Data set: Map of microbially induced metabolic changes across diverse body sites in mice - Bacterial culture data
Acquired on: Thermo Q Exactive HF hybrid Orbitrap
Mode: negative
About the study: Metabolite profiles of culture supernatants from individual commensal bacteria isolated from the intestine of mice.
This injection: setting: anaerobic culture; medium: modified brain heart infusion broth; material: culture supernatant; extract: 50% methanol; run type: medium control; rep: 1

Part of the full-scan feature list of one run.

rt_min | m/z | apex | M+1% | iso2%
0.57 | 330.103 | 4.2e4 | - | -
0.57 | 200.092 | 3.9e4 | - | -
0.57 | 243.967 | 2.9e4 | - | -
0.57 | 129.936 | 2.5e4 | - | -
0.57 | 100.952 | 2.4e4 | - | -
0.57 | 164.071 | 2.0e4 | - | -
0.57 | 115.943 | 2.0e4 | - | -
0.57 | 102.933 | 1.9e4 | - | -
0.57 | 502.777 | 1.8e4 | - | -
0.57 | 202.907 | 1.7e4 | - | -
0.57 | 117.019 | 1.5e4 | - | -
0.57 | 144.955 | 1.3e4 | - | -
0.57 | 181.939 | 1.1e4 | - | -
0.57 | 159.065 | 1.0e4 | - | -
0.58 | 100.926 | 8.5e4 | - | -
0.58 | 157.011 | 7.4e4 | - | -
0.58 | 128.959 | 6.0e4 | - | -
0.58 | 90.933 | 5.9e4 | - | -
0.58 | 235.925 | 5.4e4 | - | -
0.58 | 138.019 | 4.9e4 | - | -
0.58 | 102.948 | 4.7e4 | - | -
0.58 | 97.931 | 3.7e4 | - | -
0.58 | 101.941 | 3.5e4 | - | -
0.58 | 145.930 | 3.5e4 | - | -
0.58 | 188.948 | 3.5e4 | - | -
0.58 | 189.920 | 3.3e4 | - | -
0.58 | 102.956 | 3.3e4 | - | -
0.58 | 84.009 | 3.1e4 | - | -
0.58 | 84.990 | 3.1e4 | - | -
0.58 | 139.944 | 2.9e4 | - | -
0.58 | 184.933 | 2.4e4 | - | -
0.58 | 543.779 | 2.4e4 | - | -
0.58 | 111.019 | 2.3e4 | - | -
0.58 | 498.781 | 2.2e4 | - | -
0.58 | 116.035 | 2.1e4 | - | -
0.58 | 136.894 | 2.0e4 | - | -
0.58 | 180.899 | 1.9e4 | - | -
0.58 | 260.915 | 1.9e4 | - | -
0.58 | 188.932 | 1.9e4 | - | -
0.58 | 92.928 | 1.8e4 | - | -
0.58 | 101.924 | 1.8e4 | - | -
0.58 | 83.930 | 1.8e4 | - | -
0.58 | 258.914 | 1.6e4 | - | -
0.58 | 144.942 | 1.5e4 | - | -
0.58 | 133.014 | 1.4e4 | - | -
0.58 | 270.941 | 1.3e4 | - | -
0.58 | 299.917 | 1.3e4 | - | -
0.58 | 136.909 | 1.3e4 | - | -
0.58 | 102.019 | 1.1e4 | - | -
0.58 | 180.972 | 1.1e4 | - | -
0.59 | 246.846 | 4.8e4 | - | -
0.59 | 244.849 | 4.2e4 | - | -
0.59 | 125.873 | 2.3e4 | - | -
0.59 | 158.081 | 2.2e4 | - | -
0.59 | 136.051 | 2.0e4 | - | -
0.59 | 215.867 | 1.8e4 | - | -
0.59 | 254.878 | 1.3e4 | - | -
0.59 | 248.843 | 1.3e4 | - | -
0.59 | 87.008 | 1.3e4 | - | -
0.59 | 144.066 | 1.2e4 | - | -
0.59 | 129.055 | 1.0e4 | - | -
0.60 | 205.839 | 8.0e4 | - | -
0.60 | 207.836 | 6.8e4 | - | -
0.60 | 209.833 | 2.1e4 | - | -
0.60 | 127.870 | 1.3e4 | - | -
0.62 | 215.885 | 2.1e4 | - | -
0.63 | 297.731 | 6.4e4 | - | -
0.63 | 295.734 | 5.2e4 | 15 | -
0.63 | 299.728 | 3.0e4 | - | -
0.63 | 291.784 | 2.7e4 | 15 | 89
0.63 | 141.001 | 2.2e4 | - | -
0.63 | 271.833 | 1.6e4 | - | -
0.63 | 269.836 | 1.5e4 | - | -
0.63 | 257.818 | 1.1e4 | - | -
0.64 | 230.868 | 3.0e4 | - | -
0.64 | 156.012 | 2.5e4 | - | -
0.64 | 131.944 | 2.2e4 | - | -
0.64 | 100.926 | 2.1e4 | - | -
0.64 | 298.855 | 1.6e4 | - | -
0.64 | 249.842 | 1.0e4 | - | -
0.65 | 167.836 | 2.8e4 | - | -
0.65 | 169.833 | 2.6e4 | - | -
0.65 | 171.831 | 1.2e4 | - | -
0.65 | 169.834 | 1.2e4 | - | -
0.67 | 141.019 | 9.5e4 | - | -
0.67 | 166.050 | 6.6e4 | - | -
0.67 | 123.008 | 5.9e4 | - | -
0.67 | 138.019 | 2.6e4 | - | -
0.67 | 159.011 | 2.2e4 | - | -
0.67 | 431.182 | 1.5e4 | - | -
0.67 | 314.833 | 1.2e4 | - | -
0.68 | 200.092 | 9.6e4 | - | -
0.68 | 152.034 | 8.4e4 | - | -
0.68 | 195.113 | 7.7e4 | 8 | -
0.68 | 192.928 | 5.8e4 | - | -
0.68 | 100.926 | 5.2e4 | - | -
0.68 | 146.923 | 4.6e4 | - | -
0.68 | 139.944 | 3.5e4 | - | -
0.68 | 131.071 | 3.3e4 | - | -
0.68 | 184.933 | 2.4e4 | - | -
0.68 | 84.990 | 2.4e4 | - | -
0.68 | 132.899 | 2.4e4 | - | -
0.68 | 188.949 | 1.9e4 | - | -
0.68 | 90.933 | 1.9e4 | - | -
0.68 | 194.923 | 1.8e4 | - | -
0.68 | 148.918 | 1.7e4 | - | -
0.68 | 208.097 | 1.4e4 | - | -
0.68 | 181.939 | 1.2e4 | - | -
0.68 | 318.206 | 1.1e4 | - | -
0.68 | 251.920 | 1.0e4 | - | -
0.69 | 135.894 | 6.6e4 | - | -
0.69 | 110.035 | 5.1e4 | - | -
0.69 | 157.011 | 4.8e4 | - | -
0.69 | 193.814 | 4.4e4 | - | -
0.69 | 229.097 | 4.2e4 | - | -
0.69 | 225.016 | 3.8e4 | - | -
0.69 | 200.128 | 3.0e4 | - | -
0.69 | 102.956 | 3.0e4 | - | -
0.69 | 213.888 | 2.8e4 | - | -
0.69 | 146.927 | 2.7e4 | - | -
0.69 | 160.841 | 2.4e4 | - | -
0.69 | 191.019 | 2.0e4 | - | -
0.69 | 73.970 | 1.7e4 | - | -
0.69 | 137.891 | 1.7e4 | - | -
0.69 | 88.988 | 1.5e4 | - | -
0.69 | 133.014 | 1.5e4 | - | -
0.69 | 214.086 | 1.4e4 | - | -
0.69 | 169.863 | 1.3e4 | - | -
0.69 | 92.928 | 1.3e4 | - | -
0.69 | 138.055 | 1.2e4 | - | -
0.69 | 178.050 | 1.1e4 | - | -
0.69 | 113.988 | 1.0e4 | - | -
0.70 | 201.801 | 1.0e5 | - | -
0.70 | 182.988 | 7.7e4 | - | -
0.70 | 187.097 | 6.4e4 | - | -
0.70 | 300.937 | 5.1e4 | - | -
0.70 | 329.232 | 5.0e4 | 18 | -
0.70 | 100.952 | 4.7e4 | 11 | -
0.70 | 299.728 | 3.7e4 | - | -
0.70 | 100.926 | 3.7e4 | - | -
0.70 | 141.020 | 3.1e4 | - | -
0.70 | 115.943 | 3.1e4 | 11 | -
0.70 | 139.002 | 2.8e4 | - | -
0.70 | 145.050 | 2.7e4 | - | -
0.70 | 162.838 | 2.3e4 | - | -
0.70 | 128.928 | 2.2e4 | - | -
0.70 | 228.993 | 2.1e4 | - | -
0.70 | 144.955 | 2.0e4 | - | -
0.70 | 212.910 | 1.9e4 | - | -
0.70 | 255.821 | 1.4e4 | - | -
0.70 | 202.881 | 1.4e4 | - | -
0.70 | 307.760 | 1.2e4 | - | -
0.70 | 271.784 | 1.1e4 | - | -
0.72 | 235.819 | 9.0e4 | - | -
0.72 | 245.847 | 5.9e4 | 10 | -
0.72 | 273.901 | 5.8e4 | - | -
0.72 | 153.868 | 5.5e4 | - | -
0.72 | 199.850 | 5.3e4 | - | -
0.72 | 253.792 | 4.6e4 | - | -
0.72 | 202.856 | 4.3e4 | - | -
0.72 | 232.824 | 4.1e4 | - | -
0.72 | 334.743 | 4.0e4 | - | -
0.72 | 102.937 | 3.6e4 | - | -
0.72 | 155.865 | 3.3e4 | - | -
0.72 | 255.789 | 3.1e4 | - | -
0.72 | 237.816 | 2.8e4 | - | -
0.72 | 242.853 | 2.4e4 | - | -
0.72 | 121.004 | 2.4e4 | - | -
0.72 | 353.717 | 2.1e4 | - | -
0.72 | 269.787 | 2.0e4 | - | -
0.72 | 290.852 | 1.7e4 | - | -
0.72 | 228.852 | 1.7e4 | - | -
0.72 | 261.774 | 1.6e4 | - | -
0.72 | 219.832 | 1.6e4 | - | -
0.72 | 218.824 | 1.5e4 | - | -
0.72 | 263.771 | 1.4e4 | - | -
0.72 | 220.813 | 1.4e4 | - | -
0.72 | 263.821 | 1.3e4 | - | -
0.72 | 126.928 | 1.1e4 | - | -
0.72 | 254.793 | 1.1e4 | - | -
0.72 | 183.855 | 1.1e4 | - | -
0.73 | 187.941 | 9.5e4 | - | -
0.73 | 198.863 | 9.2e4 | - | -
0.73 | 94.004 | 7.9e4 | - | -
0.73 | 194.905 | 7.8e4 | - | -
0.73 | 232.931 | 4.2e4 | 13 | -
0.73 | 100.914 | 4.1e4 | - | -
0.73 | 115.897 | 2.8e4 | - | -
0.73 | 193.929 | 2.6e4 | - | -
0.73 | 300.782 | 2.3e4 | 29 | -
0.73 | 307.879 | 2.2e4 | 19 | -
0.73 | 230.868 | 2.2e4 | - | -
0.73 | 141.923 | 2.1e4 | - | -
0.73 | 176.874 | 2.0e4 | - | -
0.73 | 131.944 | 1.8e4 | - | -
0.73 | 144.890 | 1.6e4 | - | -
0.73 | 218.816 | 1.6e4 | - | -
0.73 | 169.904 | 1.2e4 | - | -
0.73 | 331.855 | 1.1e4 | - | -
0.73 | 135.019 | 1.1e4 | - | -
